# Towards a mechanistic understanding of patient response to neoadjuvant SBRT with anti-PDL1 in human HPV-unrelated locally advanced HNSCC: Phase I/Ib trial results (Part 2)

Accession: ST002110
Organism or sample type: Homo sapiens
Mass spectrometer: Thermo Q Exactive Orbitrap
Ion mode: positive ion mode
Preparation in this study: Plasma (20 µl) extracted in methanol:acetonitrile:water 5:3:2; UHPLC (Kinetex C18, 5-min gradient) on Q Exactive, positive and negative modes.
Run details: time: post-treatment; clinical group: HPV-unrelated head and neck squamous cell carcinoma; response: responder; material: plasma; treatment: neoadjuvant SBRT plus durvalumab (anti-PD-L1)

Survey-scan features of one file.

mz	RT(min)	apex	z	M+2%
188.998	0.04	1.9e4	-	-
112.520	0.05	6.4e4	-	-
270.899	0.05	2.3e4	-	-
174.112	0.05	1.7e4	-	-
168.016	0.05	1.6e4	-	-
129.054	0.06	2.9e4	-	-
135.117	0.06	2.2e4	-	-
76.076	0.06	2.0e4	-	-
138.480	0.06	1.9e4	-	-
127.112	0.06	1.6e4	-	-
105.110	0.06	1.5e4	-	-
86.079	0.06	1.7e4	-	-
116.524	0.08	1.9e4	-	-
159.964	0.09	1.8e4	-	-
118.065	0.09	1.6e4	-	-
141.051	0.09	1.4e4	-	-
91.028	0.10	2.4e4	-	-
264.127	0.10	2.1e4	-	-
172.018	0.10	1.7e4	-	-
207.985	0.10	1.6e4	-	-
112.520	0.11	5.4e4	-	-
153.998	0.11	2.1e4	-	-
202.012	0.11	2.1e4	-	-
101.079	0.11	1.9e4	-	-
237.954	0.11	1.7e4	-	-
115.050	0.11	1.5e4	-	-
354.012	0.11	1.5e4	-	-
119.014	0.12	1.7e4	-	-
135.102	0.13	1.8e4	-	-
129.054	0.15	2.5e4	-	-
271.226	0.15	1.9e4	-	-
116.524	0.15	1.9e4	-	-
133.927	0.16	1.9e4	-	-
158.972	0.16	1.7e4	-	-
84.960	0.16	1.6e4	-	-
151.937	0.18	2.3e4	-	-
243.985	0.18	2.1e4	-	-
129.091	0.18	1.8e4	-	-
260.006	0.18	1.7e4	-	-
179.990	0.18	1.5e4	-	-
155.003	0.19	2.6e4	-	-
135.080	0.19	1.7e4	-	-
111.080	0.19	1.5e4	-	-
159.963	0.20	2.0e4	-	-
85.040	0.20	1.9e4	-	-
139.039	0.20	1.5e4	-	-
209.154	0.20	1.8e4	-	-
123.117	0.21	2.0e4	-	-
156.102	0.22	2.1e4	-	-
184.961	0.22	2.0e4	-	-
166.999	0.22	1.8e4	-	-
230.982	0.22	2.2e4	-	-
252.174	0.22	2.2e4	-	-
83.038	0.22	2.1e4	-	-
84.064	0.23	3.4e5	-	-
113.107	0.23	3.1e4	-	-
129.054	0.23	2.7e4	-	-
174.112	0.23	2.5e4	-	-
166.943	0.23	2.5e4	-	-
189.997	0.23	2.4e4	-	-
91.050	0.23	2.4e4	-	-
137.964	0.23	2.3e4	-	-
197.117	0.23	2.2e4	-	-
326.937	0.23	2.2e4	-	-
173.080	0.23	2.1e4	-	-
201.991	0.23	2.1e4	-	-
182.947	0.23	1.9e4	-	-
322.948	0.23	1.9e4	-	-
172.169	0.23	1.8e4	-	-
173.030	0.23	1.8e4	-	-
153.139	0.23	1.8e4	-	-
164.995	0.23	1.7e4	-	-
187.931	0.23	1.7e4	-	-
332.977	0.23	3.4e4	-	-
126.128	0.23	2.4e4	-	-
297.897	0.23	2.3e4	-	-
199.001	0.23	2.3e4	-	-
135.101	0.23	2.2e4	-	-
149.988	0.23	2.2e4	-	-
212.021	0.23	2.2e4	-	-
436.342	0.23	2.1e4	-	-
206.988	0.23	2.1e4	-	-
173.956	0.23	2.0e4	-	-
166.004	0.23	2.0e4	-	-
200.012	0.23	1.9e4	-	-
172.018	0.23	1.7e4	-	-
99.014	0.24	7.1e4	-	-
165.091	0.24	2.3e4	-	-
185.153	0.24	2.1e4	-	-
354.012	0.24	1.9e4	-	-
101.011	0.25	2.2e4	-	-
84.960	0.25	2.2e4	-	-
91.028	0.25	2.0e4	-	-
211.131	0.25	1.9e4	-	-
142.984	0.26	2.4e4	-	-
125.060	0.26	2.1e4	-	-
173.081	0.27	1.9e4	-	-
163.998	0.27	1.9e4	-	-
99.014	0.27	6.3e4	-	-
232.154	0.27	3.0e4	-	-
